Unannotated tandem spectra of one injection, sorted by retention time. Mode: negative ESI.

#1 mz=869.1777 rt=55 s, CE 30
strong (>30%): 202.079 203.087
medium (5-30%): 401.039 421.047 441.055 461.060 501.074 521.079 527.089 547.098 567.104 587.111 607.116 627.124

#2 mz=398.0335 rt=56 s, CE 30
strong (>30%): 352.040
medium (5-30%): 353.043 398.033
weak (<5%): 202.079

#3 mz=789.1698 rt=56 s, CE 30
strong (>30%): 202.079 203.086 407.068 427.074 447.080 467.088 487.094 507.101 527.108 547.113 567.120
medium (5-30%): 387.062 508.105 587.126

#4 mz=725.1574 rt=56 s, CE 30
strong (>30%): 202.079 203.086 383.068 403.075 423.082 443.087 463.094 483.100 503.107 523.113
medium (5-30%): 343.055 363.061 464.098 543.119

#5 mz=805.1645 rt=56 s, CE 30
strong (>30%): 202.079 203.086 715.053
medium (5-30%): 357.035 377.042 397.047 417.055 437.058 503.090 523.095 543.103 563.111 583.110 714.057

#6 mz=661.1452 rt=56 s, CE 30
strong (>30%): 202.079 203.086 339.061 359.068 379.074 399.081 419.087 439.094 459.099
medium (5-30%): 299.051 319.055 380.077 420.094 479.105

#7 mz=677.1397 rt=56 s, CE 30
strong (>30%): 202.079 203.086
medium (5-30%): 103.040 289.028 309.034 329.039 331.037 349.047 415.078 435.085 455.089 473.281 475.097 495.101

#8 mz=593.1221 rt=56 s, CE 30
strong (>30%): 89.043 202.079 203.086 340.983 593.122
medium (5-30%): 163.062 183.066 281.248 413.022 415.003 431.031 432.033 487.041 505.052

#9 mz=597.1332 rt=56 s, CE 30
strong (>30%): 202.079 203.086 315.062 335.069 355.075 375.082 395.088 415.094 507.049
medium (5-30%): 89.043 275.049 295.056 435.098 506.051

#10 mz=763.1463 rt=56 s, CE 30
strong (>30%): 202.079 203.086
medium (5-30%): 80.917 503.104 523.116 543.124 563.126 583.136
weak (<5%): 443.084 483.100 485.081 491.398

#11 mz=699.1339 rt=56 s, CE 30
strong (>30%): 202.079 203.086
medium (5-30%): 99.009 439.092 459.100 499.111 519.116 539.126
weak (<5%): 80.917 326.111 419.086 419.188 466.806 479.104

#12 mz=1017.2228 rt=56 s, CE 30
strong (>30%): 202.079 203.086
medium (5-30%): 202.055
weak (<5%): 202.102 892.226

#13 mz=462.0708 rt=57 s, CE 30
strong (>30%): 89.043 135.945 137.940 202.079 203.086 371.065 372.066
medium (5-30%): 78.919 80.917 81.972 183.066 255.233 281.016 373.063

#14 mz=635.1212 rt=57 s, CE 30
strong (>30%): 202.079 203.086
medium (5-30%): 202.102 375.082 395.089 415.092 435.099 455.104 475.111
weak (<5%): 80.917 112.026 202.055 325.184 519.239

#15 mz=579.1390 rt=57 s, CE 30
strong (>30%): 202.079 203.086
medium (5-30%): 281.249
weak (<5%): 61.988 78.919 80.917 201.070 202.102 213.161 309.805 399.077 419.092 439.091 561.219

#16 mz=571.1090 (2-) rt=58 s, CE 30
strong (>30%): 202.079 203.086
medium (5-30%): 135.945 202.101 371.088 391.095 411.101 431.107
weak (<5%): 293.813 313.050 351.083 451.113 724.009 811.782

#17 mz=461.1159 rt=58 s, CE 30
strong (>30%): 371.065
medium (5-30%): 61.988 89.043 135.945 183.066 202.079 203.086 255.233 281.016 339.003 355.034 372.066 419.353 445.083

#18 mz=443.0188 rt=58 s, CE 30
strong (>30%): 359.153 397.026 427.216
medium (5-30%): 78.919 80.917 202.079 398.028
weak (<5%): 61.988 203.086 360.155 428.216 443.017

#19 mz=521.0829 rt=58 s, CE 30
strong (>30%): 202.079 203.086
medium (5-30%): 61.989 281.249 299.026 340.985 431.030 521.085
weak (<5%): 80.917 183.066 202.056 202.102 253.218 282.255

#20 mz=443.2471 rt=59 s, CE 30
strong (>30%): 359.153 397.026 427.216
medium (5-30%): 80.917 202.079 360.154 398.029 428.218
weak (<5%): 61.988 78.919 79.957 183.066 203.086 443.250

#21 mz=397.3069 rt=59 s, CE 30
strong (>30%): 352.040
medium (5-30%): 202.079 203.086
weak (<5%): 130.087 143.119 339.200 397.307

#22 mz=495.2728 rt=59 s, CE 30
strong (>30%): 202.079 203.086 281.249
medium (5-30%): 183.067 184.937 202.102 282.251 303.234 477.264
weak (<5%): 61.989 138.980 152.996 195.007

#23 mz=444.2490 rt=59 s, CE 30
strong (>30%): 202.079 203.086 359.153 398.029
medium (5-30%): 80.917 99.009 137.987 202.055 360.154 399.029 427.216 428.219
weak (<5%): 177.093 183.067

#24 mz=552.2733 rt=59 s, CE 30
strong (>30%): 202.079 203.086 347.081
medium (5-30%): 152.996 327.232
weak (<5%): 64.047 117.933 129.997 137.987 163.915 227.152 283.243 306.189 347.135

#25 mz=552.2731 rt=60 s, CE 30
strong (>30%): 202.079 347.081
medium (5-30%): 203.087 348.085

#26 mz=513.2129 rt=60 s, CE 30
strong (>30%): 99.009 202.079 203.086
weak (<5%): 255.235

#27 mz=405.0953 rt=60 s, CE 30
strong (>30%): 183.066 202.079 203.086
medium (5-30%): 80.965
weak (<5%): 61.988 84.093 94.981 135.945 139.076 140.082 144.973 201.071

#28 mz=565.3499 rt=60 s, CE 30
strong (>30%): 98.001 202.079 364.176 565.349
medium (5-30%): 61.988 99.009 137.986 152.996 183.066 203.086 282.170 320.186 336.182 416.980

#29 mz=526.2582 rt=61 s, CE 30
strong (>30%): 202.079 203.086
medium (5-30%): 125.097 152.996 187.098 281.248 301.218
weak (<5%): 61.988 115.107 135.012 163.984 224.033 257.228 303.235

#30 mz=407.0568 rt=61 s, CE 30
strong (>30%): 202.079 203.086
medium (5-30%): 80.965 125.017 183.067 202.102
weak (<5%): 58.037 94.981 139.040 180.023 184.069 201.072 314.995

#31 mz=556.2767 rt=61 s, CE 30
strong (>30%): 202.079 203.086 283.243 327.232 329.248
medium (5-30%): 61.988 99.009 152.996 202.102 229.198 245.043 284.246 328.236 498.291

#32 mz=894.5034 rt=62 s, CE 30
strong (>30%): 202.079 203.086
medium (5-30%): 99.009 135.946 202.055
weak (<5%): 289.236 293.215

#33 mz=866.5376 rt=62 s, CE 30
strong (>30%): 99.009
weak (<5%): 100.012 202.079 866.532

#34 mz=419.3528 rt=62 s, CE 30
strong (>30%): 151.076 202.079 203.086
medium (5-30%): 61.988 136.053 202.055 202.102
weak (<5%): 80.965 108.044 135.945 229.932 374.243 416.779

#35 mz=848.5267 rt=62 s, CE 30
strong (>30%): 98.001 202.079 203.086 364.175 647.353 848.529
medium (5-30%): 99.009 135.945 320.188 336.182 473.285 565.353 603.365 619.356

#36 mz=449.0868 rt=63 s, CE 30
strong (>30%): 202.079 203.086 225.008 226.008 227.005
medium (5-30%): 78.959 150.070 202.102 253.218 255.233 433.365
weak (<5%): 79.958 151.074 179.108

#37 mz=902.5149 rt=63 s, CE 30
strong (>30%): 99.009 202.079 203.086
medium (5-30%): 202.102
weak (<5%): 245.809 245.839 316.829 724.407 867.545

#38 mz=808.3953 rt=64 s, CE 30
strong (>30%): 119.976
medium (5-30%): 202.079 203.086

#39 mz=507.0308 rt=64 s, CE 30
strong (>30%): 202.079 203.086 284.974
medium (5-30%): 119.976 202.055 279.233 281.249 285.976
weak (<5%): 96.972 152.997 201.072 358.993 416.981

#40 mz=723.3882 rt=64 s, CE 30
strong (>30%): 202.079 203.086
medium (5-30%): 119.976 202.102
weak (<5%): 183.067 201.070 423.287

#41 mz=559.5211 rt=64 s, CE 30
strong (>30%): 541.509 542.510
medium (5-30%): 119.976 202.079 203.086 500.483 559.522
weak (<5%): 99.009 183.066 280.263 434.436 448.453 488.482

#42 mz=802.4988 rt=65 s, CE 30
strong (>30%): 202.079 203.086
medium (5-30%): 119.977
weak (<5%): 99.009 139.829 202.102 415.732 467.915 495.467

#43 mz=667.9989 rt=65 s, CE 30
strong (>30%): 202.079 203.086
medium (5-30%): 119.906 119.976 175.992 202.055 209.953 211.950 237.992
weak (<5%): 94.910 130.869 191.987 210.960 245.984

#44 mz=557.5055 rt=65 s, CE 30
strong (>30%): 202.079 203.086 539.495
medium (5-30%): 119.976 152.997 202.055 202.102 329.248 540.493
weak (<5%): 99.009 202.977 280.265 319.212 446.433

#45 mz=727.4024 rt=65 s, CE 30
strong (>30%): 99.009 202.079 203.086
medium (5-30%): 119.977
weak (<5%): 77.957 135.947 201.071 263.032 281.249 448.301

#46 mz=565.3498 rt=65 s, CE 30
strong (>30%): 98.001 202.079 364.176 565.349
medium (5-30%): 61.988 99.009 119.976 183.066 203.086 282.171 320.186 336.182 365.181 416.983

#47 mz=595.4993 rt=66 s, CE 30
strong (>30%): 152.996 202.079 203.086
medium (5-30%): 119.976 238.997 281.247 313.034
weak (<5%): 78.959 153.999 171.006 183.066 283.263 435.251 509.360

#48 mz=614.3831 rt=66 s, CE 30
strong (>30%): 202.079 203.086 281.248
medium (5-30%): 78.959 119.976 152.996 202.102 282.252
weak (<5%): 294.115 338.018 350.137 519.081

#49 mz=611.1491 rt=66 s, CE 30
strong (>30%): 119.976 202.079 203.086 611.148
medium (5-30%): 67.906 99.009 122.976 135.945 152.995 183.066 283.240 567.418
weak (<5%): 79.957 458.082

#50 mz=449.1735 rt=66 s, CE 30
strong (>30%): 202.079 203.086 225.008
medium (5-30%): 78.959 143.047 202.055 202.102 226.008 227.005
weak (<5%): 78.937 253.217 331.366 406.831

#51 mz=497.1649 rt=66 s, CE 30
strong (>30%): 202.079 203.086 497.167
medium (5-30%): 133.066 171.983 202.055 283.264 417.208
weak (<5%): 61.988 84.087 119.976 135.945 172.993 269.249

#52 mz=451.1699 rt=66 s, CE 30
strong (>30%): 202.079 203.086
weak (<5%): 183.065 188.162 201.072 242.918 255.234 374.971

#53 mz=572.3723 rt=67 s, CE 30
strong (>30%): 202.079 203.085 375.231
medium (5-30%): 78.959 119.976 239.237 572.372
weak (<5%): 97.852 99.009 157.122 376.236 442.902

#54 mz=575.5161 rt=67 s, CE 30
strong (>30%): 202.079 203.086
medium (5-30%): 119.976 183.066 281.249 557.504 558.510 575.514
weak (<5%): 61.988 73.893 128.037 139.983 326.871 539.493

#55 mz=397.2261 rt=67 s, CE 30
strong (>30%): 202.079 203.086 352.040 397.227
medium (5-30%): 339.200
weak (<5%): 55.937 61.988 79.957 96.960 99.008 124.040 154.999 250.291 340.201

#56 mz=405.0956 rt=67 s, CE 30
strong (>30%): 183.066 202.079 203.086
medium (5-30%): 80.965
weak (<5%): 139.076 201.072 266.990 300.345

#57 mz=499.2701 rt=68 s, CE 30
strong (>30%): 163.076 202.079 203.086
medium (5-30%): 61.988
weak (<5%): 119.087 164.080 171.984 208.004

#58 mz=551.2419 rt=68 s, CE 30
strong (>30%): 202.079 203.086
weak (<5%): 119.976 183.067 549.132

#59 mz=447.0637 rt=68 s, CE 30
strong (>30%): 202.079 225.008
medium (5-30%): 203.086 226.008
weak (<5%): 59.014 80.965 85.030 147.045 183.067 202.055 243.018

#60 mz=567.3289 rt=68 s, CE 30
strong (>30%): 99.009 202.079 203.086
medium (5-30%): 152.996 183.066 202.102
weak (<5%): 61.989 127.857 151.894 274.896 296.776

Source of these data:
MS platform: Thermo Orbitrap Exploris 120
Run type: pooled QC
Run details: material: Tumor cells; chromatography: HILIC; ACQUITY UPLC BEH Amide (150 x 2.1 mm, 1.7 μm)
Dataset: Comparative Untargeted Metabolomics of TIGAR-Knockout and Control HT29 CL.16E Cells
